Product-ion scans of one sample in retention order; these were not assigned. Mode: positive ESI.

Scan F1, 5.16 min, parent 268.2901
**High** 107.0848 169.0527 172.0600 178.0581 213.0857 227.1242 236.0857 245.0916
**Mid** 98.9751 105.0733 110.9756 115.1110 128.9846 156.0432 162.0597 191.0771 197.1208 212.2507 214.0678 227.0782 246.0981 251.1689

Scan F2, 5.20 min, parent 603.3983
**High** 227.1279 365.1360 397.2198 415.2326 416.2346 567.3166 585.3282
**Mid** 97.1029 107.0833 125.0956 135.0794 228.1260 245.1354 261.1070 366.1465 379.2066 398.2233 417.2372 549.3066 568.3203 586.3320 587.3375

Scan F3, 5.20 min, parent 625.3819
**High** 337.1053
**Mid** 227.1301 337.2378 338.1061 339.1034 587.3254 623.2747
**Low** 124.0826 146.1147 147.0824 149.0953 153.0909 187.1101 189.1280 253.1673 336.0960 341.0529 385.2316 389.6694 430.7084 463.7076 566.3494

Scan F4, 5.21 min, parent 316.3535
**High** 149.0594
**Mid** 105.0334 106.0844 119.0876 150.0631 314.3189
**Low** 106.0374 133.0970 140.1471 149.0905 200.9945 215.0549 225.0852 227.2379 238.1983 249.0779 251.1311 260.1202 279.2359 280.1577 294.7318 311.0579

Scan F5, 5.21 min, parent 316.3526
**High** 149.0596
**Mid** 105.0333 150.0627
**Low** 106.0848 279.2326

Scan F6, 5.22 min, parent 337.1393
**High** 335.2192
**Mid** 105.0693 164.1495 165.1393 173.0943 178.1344 195.0995 211.0070 213.1699 216.1878 228.1351 263.2013 278.2245 279.0840 295.9688 315.1046 335.1601 335.3030

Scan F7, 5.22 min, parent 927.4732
**High** 117.0711 165.9451 175.1143 183.1182 195.1166 207.1146 219.1199 247.1509 248.1501 271.1500 321.2149 387.1828 507.2396 556.8277 567.2585 627.2864 687.3072 688.2916 808.3376 868.3667 894.8063 923.4213

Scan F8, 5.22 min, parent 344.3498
**High** 105.0338 163.0746 308.2945
**Mid** 106.0356 161.0616 164.0741 165.0831 277.2901 278.2856 279.2402 279.2734 308.1520 309.2986 325.1931 326.3057
**Low** 91.0544 96.0733 194.0429 261.0382 271.1467 299.1790 305.1648

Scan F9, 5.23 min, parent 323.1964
**High** 133.0637 176.0831 259.1715 321.1080
**Mid** 105.0702 107.0488 147.0812 151.0762 159.0827 161.0585 175.0729 177.0944 185.0948 193.0831 202.0897 203.1062 227.1055 230.1266 243.1034 269.1172 291.1963 321.2014

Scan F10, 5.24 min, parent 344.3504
**High** 105.0332 163.0746
**Mid** 164.0793 308.2982 309.2967
**Low** 99.0463 106.0374 110.0610 119.0863 125.0923 165.1086 182.9939 213.0393 236.1287 240.1694 240.2439 249.0623 259.0280 293.2048 307.2836 309.1580 315.1682

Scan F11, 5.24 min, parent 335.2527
**High** 149.0583 150.0633 333.3172
**Mid** 95.0917 103.0412 137.0901 149.1280 150.0973 151.0718 192.1835 195.0468 196.9785 197.0148 207.1062 249.0309 261.1185 285.0878 286.1185 294.0735 317.1761 333.1987 333.2301

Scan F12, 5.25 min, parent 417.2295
**High** 119.0846
**Mid** 91.0563 120.0924 135.0807 161.1322 208.1404 224.1735 233.1715 258.2000 268.1497 285.0912 293.2150 312.2925 318.2429 321.0937 353.2104 377.1038 387.1619 411.1993 415.2077 415.2432 415.5123

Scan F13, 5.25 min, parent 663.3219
**High** 321.1093 365.1350
**Mid** 193.1273 322.1093 366.1311 381.0988 475.2007 625.3455
**Low** 105.1100 179.0351 208.1719 223.1061 227.1319 245.1090 271.1009 296.0783 303.0222 337.0966 337.1978 518.6821 553.3006 661.3967

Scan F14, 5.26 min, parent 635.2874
**High** 321.1097
**Mid** 91.0582 143.0850 254.2886 259.1681 319.1941 322.1128 337.1007 338.0991 365.1389 379.2053 559.2814
**Low** 145.1023 164.0807 199.1472 321.2015 322.1514 405.2742 466.1342 499.2596 533.8101 633.3547

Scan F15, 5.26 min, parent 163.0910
**High** 105.0333 106.0367
**Mid** 139.0080 160.9480 161.0969

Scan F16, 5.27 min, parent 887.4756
**High** 155.0677 455.1942 671.2822 866.4024 883.4316 884.4444 885.4524
**Mid** 111.0436 125.0991 141.0714 147.0801 156.0771 211.1313 217.1097 354.3769 419.2371 474.2089 601.2895 742.3312 760.2838 867.4189 885.3597

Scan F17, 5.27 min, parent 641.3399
**High** 105.0717 107.0853 117.0697 129.0691 143.0866 145.1000 157.1030 185.0951 199.1558 251.0998 260.1700 261.1829 274.1737 303.1192 311.1189 337.1035 338.2053 365.1338 381.2736 496.7635 639.2965 639.3480

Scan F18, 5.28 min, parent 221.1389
**High** 105.0342 163.0746
**Mid** 91.0526 106.0355 131.0340 139.9637 164.0796 173.0055 187.1484 192.0183 197.0116 207.1378
**Low** 109.0954 145.1024 165.0908 179.0086 189.0216

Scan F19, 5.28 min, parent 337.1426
**High** 335.2184
**Mid** 105.0754 114.1383 150.0632 163.0307 167.1125 189.1091 202.8763 203.1115 234.0133 259.1562 280.2279 288.1645 291.1320 293.1028 296.0579 305.2483 335.1493
**Low** 137.1205 218.0041 236.0112 239.2307

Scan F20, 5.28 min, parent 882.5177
**High** 155.0695 173.0807 203.0718 217.1060 865.4070 866.4050
**Mid** 111.0447 131.0864 137.1042 156.0755 169.1037 175.0723 217.1683 229.0731 229.1223 345.1558 372.2933 389.1794 433.2027 601.2457 700.8771 862.5065

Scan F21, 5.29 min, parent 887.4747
**High** 107.0512 117.0711 125.0990 129.1021 131.0863 173.8538 183.1069 227.0943 308.1835 309.1335 317.3223 331.0814 390.2350 445.2292 455.1915 482.5840 484.7527 511.2289 638.3942 759.3792 813.0901 883.4319

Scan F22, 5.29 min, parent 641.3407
**High** 91.0544 105.0713 107.0862 129.0668 137.0972 143.0857 157.1050 189.1196 199.1673 200.1461 213.1438 259.1400 265.8334 266.0831 283.2814 337.0977 365.1344 368.1579 371.2122 494.2628 522.2699 605.2496

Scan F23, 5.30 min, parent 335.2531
**High** 105.0316 106.0354 119.0954 141.9986 147.8768 149.0559 150.0634 163.0763 168.9887 189.1090 196.1117 197.1014 202.1293 211.0677 219.0945 278.2179 301.0941 317.1727 324.6877 328.1432 333.1714 333.2047

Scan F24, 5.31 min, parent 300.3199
**High** 282.2788
**Mid** 252.2675 264.2687 283.2805
**Low** 105.0317 111.1127 127.0143 135.1140 162.0825 164.0832 173.0603 201.8920 211.2022 229.9494 240.0832 245.1521 253.2680 266.1155 266.2550 284.2867 290.0100 297.1329

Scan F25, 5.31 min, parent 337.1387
**High** 335.2182
**Mid** 107.0821 135.1155 149.0598 151.0439 160.9884 179.0990 179.1389 187.9979 205.1196 213.1148 214.0649 223.0675 225.1062 237.1165 239.0308 245.0748 274.1472 275.2115 321.1614 335.1841

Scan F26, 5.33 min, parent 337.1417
**High** 335.2215
**Mid** 119.0817 131.0841 139.1135 142.8337 149.0954 164.1036 199.1555 213.0567 239.0923 259.0857 265.0884 267.1544 277.1742 278.1748 289.2048 295.0154 298.1723 303.2299 318.2039 321.1828 335.1818

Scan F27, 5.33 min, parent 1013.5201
**High** 155.0851 167.0867 181.1038 184.1172 192.1147 193.1014 213.1322 231.1177 244.1202 253.1612 262.1476 273.1639 331.2008 332.2090 335.1892 360.1942 548.0892 741.5044 773.3435 835.3217 872.5139 927.3893

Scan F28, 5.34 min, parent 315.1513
**High** 105.0334 149.0593
**Mid** 106.0348 150.0636
**Low** 106.0795 107.0410 111.0456 119.0564 119.0846 137.0948 147.0825 149.1513 163.0788 169.0856 199.0461 231.9497 249.0341 256.2436 267.0536 281.2538 284.1052 298.1242

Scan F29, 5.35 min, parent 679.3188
**High** 337.1058 365.1353
**Mid** 338.1062 366.1370 367.1386
**Low** 109.1026 111.1231 135.0724 181.1241 198.0375 209.0391 223.0348 235.1337 337.1503 339.1116 365.1841 425.8411 433.1463 473.6848 515.7023 520.2362 542.1646

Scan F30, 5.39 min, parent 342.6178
**High** 105.0331 149.0595 163.0754
**Mid** 106.0389 150.0635 150.9860 176.9976 195.0129 212.9806 267.0159 269.0116 283.0280 285.0276 340.1148 341.0858
**Low** 132.9770 216.9807 226.9819 230.9969 239.0011 265.0112 327.2547

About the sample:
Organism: Homo sapiens
Instrument: maXis
Preparation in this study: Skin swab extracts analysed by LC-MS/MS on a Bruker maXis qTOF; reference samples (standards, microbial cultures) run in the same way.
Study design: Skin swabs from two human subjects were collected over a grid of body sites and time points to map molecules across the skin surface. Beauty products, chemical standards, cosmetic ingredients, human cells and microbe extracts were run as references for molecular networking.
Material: skin swab
Dataset: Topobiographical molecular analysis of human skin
